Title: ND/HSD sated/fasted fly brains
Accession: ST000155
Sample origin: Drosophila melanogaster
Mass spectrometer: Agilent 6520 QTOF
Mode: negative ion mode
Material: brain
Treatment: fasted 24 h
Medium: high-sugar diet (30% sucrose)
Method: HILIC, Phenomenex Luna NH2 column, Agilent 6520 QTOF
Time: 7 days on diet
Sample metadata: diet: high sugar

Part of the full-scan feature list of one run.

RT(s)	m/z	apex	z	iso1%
2098	370.868	8.4e2	-	-
2099	212.911	7.8e2	-	-
2101	233.045	1.3e3	-	-
2102	253.021	9.0e2	-	-
2103	194.940	1.3e3	-	-
2103	458.832	6.7e2	-	-
2104	171.138	1.2e3	-	-
2107	356.994	1.0e3	-	-
2108	412.823	9.9e2	-	-
2108	578.814	8.2e2	-	-
2108	235.183	6.6e2	-	-
2109	294.889	6.7e2	-	-
2111	257.925	1.0e3	-	-
2112	274.879	8.2e2	-	-
2112	254.903	7.3e2	-	-
2115	293.890	7.6e2	-	-
2116	212.916	6.5e2	-	-
2117	261.059	6.7e2	-	-
2119	156.946	1.4e3	-	-
2120	435.083	1.3e3	-	-
2121	233.926	1.4e3	-	-
2122	141.016	6.9e2	-	-
2123	247.052	1.0e3	-	-
2124	247.048	1.0e3	-	-
2124	285.049	9.1e2	-	-
2124	257.924	8.0e2	-	-
2126	412.823	9.5e2	-	-
2126	330.913	7.7e2	-	-
2126	150.937	6.6e2	-	-
2127	518.850	9.0e2	-	-
2127	578.816	7.1e2	-	-
2127	227.201	6.4e2	-	-
2128	270.881	1.4e3	-	-
2129	356.992	6.7e2	-	-
2130	209.068	7.5e2	-	-
2131	287.913	7.3e2	-	-
2132	283.264	1.5e3	-	-
2132	364.889	6.4e2	-	-
2133	253.020	7.8e2	-	-
2137	395.867	1.5e3	-	-
2137	807.987	6.5e2	-	-
2139	192.903	1.5e3	-	-
2141	293.890	7.2e2	-	-
2143	318.886	7.7e2	-	-
2143	364.891	7.6e2	-	-
2145	274.879	8.9e2	-	-
2145	121.032	7.5e2	-	-
2145	440.874	7.0e2	-	-
2146	435.084	1.3e3	1	31
2146	259.921	7.5e2	-	-
2147	234.922	1.4e3	-	-
2148	247.052	1.0e3	-	-
2148	138.939	7.9e2	-	-
2148	417.072	6.9e2	-	-
2148	194.902	6.6e2	-	-
2149	352.853	1.0e3	-	-
2150	285.046	1.1e3	-	-
2150	354.852	6.5e2	-	-
2151	233.923	1.5e3	-	-
2152	143.106	1.1e3	-	-
2152	177.039	1.0e3	-	-
2154	285.099	1.6e3	-	-
2154	194.939	1.5e3	-	-
2154	247.049	1.3e3	-	-
2154	283.263	1.2e3	-	-
2154	257.925	8.7e2	-	-
2154	227.202	6.5e2	-	-
2157	414.872	1.2e3	-	-
2157	968.992	6.7e2	-	-
2159	193.054	1.3e3	-	-
2160	249.025	1.2e3	-	-
2161	257.922	7.3e2	-	-
2163	457.828	7.0e2	-	-
2164	1034.995	6.4e2	-	-
2167	121.029	7.8e2	-	-
2167	1042.041	6.9e2	-	-
2168	156.945	1.4e3	-	-
2168	254.903	6.4e2	-	-
2170	171.139	1.5e3	-	-
2171	259.919	6.5e2	-	-
2172	983.987	1.4e3	-	-
2172	257.924	8.9e2	-	-
2173	261.055	6.4e2	-	-
2174	293.890	7.2e2	-	-
2175	233.045	1.3e3	-	-
2176	1031.976	6.6e2	-	-
2178	138.937	7.8e2	-	-
2179	283.264	1.4e3	-	-
2179	274.884	7.2e2	-	-
2180	314.907	7.5e2	-	-
2182	227.201	8.5e2	-	-
2182	141.015	7.8e2	-	-
2184	270.880	1.4e3	-	-
2187	395.869	1.0e3	-	-
2187	199.169	8.7e2	-	-
2187	214.909	7.6e2	-	-
2189	247.050	1.2e3	-	-
2192	174.956	2.0e3	-	-
2192	208.070	1.8e3	-	-
2194	356.995	8.2e2	-	-
2194	370.866	7.8e2	-	-
2194	150.936	7.1e2	-	-
2198	156.947	1.3e3	-	-
2200	287.913	8.2e2	-	-
2200	212.914	6.8e2	-	-
2201	283.265	1.5e3	-	-
2201	314.904	8.0e2	-	-
2203	235.181	9.5e2	-	-
2203	214.912	8.3e2	-	-
2207	176.932	6.4e2	-	-
2210	234.924	1.0e3	-	-
2212	270.883	1.2e3	-	-
